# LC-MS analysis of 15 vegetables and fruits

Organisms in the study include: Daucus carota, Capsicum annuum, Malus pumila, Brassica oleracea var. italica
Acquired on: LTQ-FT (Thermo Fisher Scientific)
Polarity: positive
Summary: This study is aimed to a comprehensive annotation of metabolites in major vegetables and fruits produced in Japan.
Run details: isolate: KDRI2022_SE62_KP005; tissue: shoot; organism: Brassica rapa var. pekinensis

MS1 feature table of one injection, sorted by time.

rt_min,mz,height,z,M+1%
44.81,333.300,5.1e3,-,-
44.85,779.466,2.9e4,1,46
44.85,605.207,5.6e3,-,-
44.95,609.217,6.1e4,1,33
44.95,313.092,3.5e4,1,18
44.95,626.245,3.2e4,1,33
44.95,647.171,1.2e4,-,-
44.95,330.118,1.0e4,-,-
44.95,351.047,8.9e3,-,-
44.95,335.074,8.7e3,-,-
44.95,751.765,5.9e3,-,-
45.01,252.086,1.0e4,-,-
45.01,847.314,7.9e3,-,-
45.08,469.181,5.3e4,1,21
45.08,501.160,1.6e4,-,-
45.08,391.126,1.3e4,-,-
45.08,554.186,1.3e4,-,-
45.08,959.679,6.9e3,-,-
45.08,398.228,6.7e3,-,-
45.15,787.207,3.8e4,1,35
45.15,353.170,3.3e4,1,21
45.15,511.107,3.3e4,1,19
45.15,528.134,7.6e3,-,-
45.20,727.244,5.6e4,1,40
45.20,968.336,1.6e4,1,55
45.20,404.228,7.8e3,-,-
45.20,737.232,5.3e3,-,-
45.24,729.275,5.3e4,-,-
45.24,611.159,1.3e4,-,-
45.24,899.276,1.2e4,-,-
45.24,679.151,1.1e4,-,-
45.24,904.304,4.6e3,-,-
45.28,449.070,2.2e4,-,-
45.28,602.296,8.9e3,-,-
45.28,466.097,8.2e3,-,-
45.32,663.209,8.8e3,-,-
45.32,528.262,7.4e3,-,-
45.32,720.251,7.3e3,-,-
45.36,696.177,1.4e4,-,-
45.36,545.128,1.4e4,-,-
45.41,680.278,5.7e3,-,-
45.41,216.123,4.8e3,-,-
45.57,310.067,3.6e4,-,-
45.57,496.132,3.0e4,-,-
45.57,908.354,2.9e4,1,43
45.57,693.165,9.1e3,-,-
45.64,679.221,5.9e4,1,37
45.64,959.248,1.4e4,-,-
45.64,891.322,1.2e4,-,-
45.64,501.159,8.5e3,-,-
45.64,493.227,5.7e3,-,-
45.71,271.165,1.7e4,-,-
45.71,748.640,1.2e4,-,-
45.71,316.222,7.9e3,-,-
45.71,613.687,7.3e3,-,-
45.77,489.138,5.6e4,1,32
45.77,355.117,3.8e4,1,23
45.77,723.212,2.0e4,-,-
45.77,545.103,1.3e4,-,-
45.77,648.229,1.2e4,-,-
45.77,529.132,8.5e3,-,-
45.77,343.117,7.6e3,-,-
45.77,325.105,5.6e3,-,-
45.85,615.790,6.8e3,-,-
45.92,353.170,5.0e4,1,32
45.92,700.242,7.7e3,-,-
45.92,367.149,6.3e3,-,-
46.00,323.123,3.9e4,1,16
46.00,306.097,3.6e4,-,-
46.00,344.052,1.8e4,-,-
46.00,351.155,1.5e4,-,-
46.00,674.479,1.0e4,-,-
46.00,551.188,9.2e3,-,-
46.00,403.139,8.1e3,-,-
46.00,541.261,6.3e3,-,-
46.00,966.127,5.4e3,-,-
46.00,441.985,5.0e3,-,-
46.07,394.112,2.7e4,-,-
46.07,473.201,1.4e4,-,-
46.07,404.209,9.8e3,-,-
46.14,613.692,7.4e3,-,-
46.21,305.149,1.1e4,-,-
46.26,397.148,1.5e4,-,-
46.26,609.218,1.4e4,-,-
46.26,693.223,6.7e3,-,-
46.26,1155.314,6.7e3,-,-
46.26,649.187,6.5e3,-,-
46.31,364.196,3.9e4,1,19
46.31,392.227,2.1e4,-,-
46.31,385.125,1.4e4,-,-
46.31,612.644,1.4e4,-,-
46.31,369.151,6.0e3,-,-
46.36,338.163,3.5e4,-,-
46.36,435.148,1.7e4,-,-
46.36,503.190,1.7e4,1,36
46.36,737.231,7.3e3,-,-
46.36,670.700,5.5e3,-,-
46.41,241.203,2.4e4,-,-
46.41,847.054,6.8e3,-,-
46.45,836.279,3.9e4,1,54
46.45,475.181,3.5e4,-,-
46.45,1120.596,7.1e3,-,-
46.49,464.248,3.9e4,1,22
46.49,401.180,3.0e4,-,-
46.49,383.168,2.0e4,-,-
46.49,673.218,1.8e4,-,-
46.49,473.107,1.5e4,-,-
46.49,854.400,1.3e4,-,-
46.49,875.329,1.3e4,-,-
46.49,471.259,1.1e4,-,-
46.49,480.241,8.4e3,-,-
46.49,290.087,7.5e3,-,-
46.49,1041.390,6.1e3,-,-
46.49,565.260,6.0e3,-,-
46.53,419.191,2.6e4,1,20
46.53,508.238,1.8e4,-,-
46.53,665.424,1.3e4,-,-
46.53,249.060,1.1e4,-,-
46.53,841.276,1.0e4,-,-
46.53,550.286,5.9e3,-,-
46.53,442.254,5.2e3,-,-
46.58,501.159,9.5e3,-,-
46.58,442.079,8.0e3,-,-
46.58,478.226,7.3e3,-,-
46.63,255.159,3.9e4,1,14
46.63,817.217,3.4e4,-,-
46.63,455.152,1.6e4,-,-
46.63,237.148,1.5e4,-,-
46.63,964.822,1.0e4,-,-
46.63,343.117,7.9e3,-,-
46.69,471.126,3.5e4,1,21
46.69,591.196,2.8e4,-,-
46.69,371.206,2.6e4,-,-
46.69,386.066,2.5e4,-,-
46.69,290.196,1.9e4,-,-
46.69,1022.347,1.8e4,1,57
46.69,613.848,9.6e3,-,-
46.69,846.073,5.9e3,-,-
46.73,608.218,4.5e4,1,32
46.73,847.229,1.6e4,-,-
46.73,476.184,1.0e4,-,-
46.73,416.264,1.0e4,-,-
46.73,573.182,8.0e3,-,-
46.76,410.181,1.2e4,-,-
46.76,306.137,6.0e3,-,-
46.81,373.128,3.8e4,1,22
46.86,473.201,5.8e4,1,26
46.86,839.259,2.8e4,-,-
46.86,1110.366,2.2e4,-,-
46.86,291.097,9.7e3,-,-
46.86,614.185,9.1e3,-,-
46.86,355.185,7.0e3,-,-
46.86,254.102,4.9e3,-,-
46.91,576.043,1.4e4,-,-
46.91,635.272,1.0e4,-,-
46.97,353.134,5.6e4,1,18
46.97,336.107,5.6e4,1,19
46.97,481.097,4.0e4,1,20
46.97,381.165,3.6e4,-,-
46.97,327.071,2.5e4,-,-
46.97,374.063,2.4e4,-,-
46.97,709.165,2.1e4,-,-
46.97,397.161,1.8e4,-,-
46.97,345.081,1.7e4,-,-
46.97,665.206,1.5e4,-,-
46.97,977.325,1.2e4,-,-
46.97,425.155,1.0e4,-,-
46.97,727.258,1.0e4,-,-
46.97,575.036,8.8e3,-,-
46.97,335.099,8.8e3,-,-
46.97,662.283,7.6e3,-,-
46.97,358.089,6.5e3,-,-
46.97,453.187,6.3e3,-,-
47.03,564.219,6.7e3,-,-
47.09,526.143,5.3e4,-,-
47.09,458.201,5.2e4,-,-
47.09,526.264,3.7e4,-,-
47.09,612.191,3.4e4,1,33
47.09,433.112,2.7e4,-,-
47.09,329.102,7.9e3,-,-
47.15,449.108,4.6e4,-,-
47.15,409.162,3.3e4,-,-
47.15,199.029,8.7e3,-,-
47.22,781.274,3.8e4,-,-
47.22,209.153,2.2e4,-,-
47.22,266.233,6.9e3,-,-
47.28,471.258,4.3e4,1,25
47.28,845.340,3.1e4,-,-
47.28,779.199,1.9e4,-,-
47.28,442.256,1.2e4,-,-
47.33,737.233,3.6e4,-,-
47.33,843.094,3.4e4,-,-
47.33,808.152,3.2e4,-,-
47.33,964.817,2.4e4,-,-
47.33,774.717,2.2e4,-,-
47.33,693.228,2.1e4,-,-
47.33,967.409,2.0e4,-,-
47.33,615.790,1.7e4,-,-
47.33,755.237,1.5e4,-,-
47.33,530.961,1.4e4,-,-
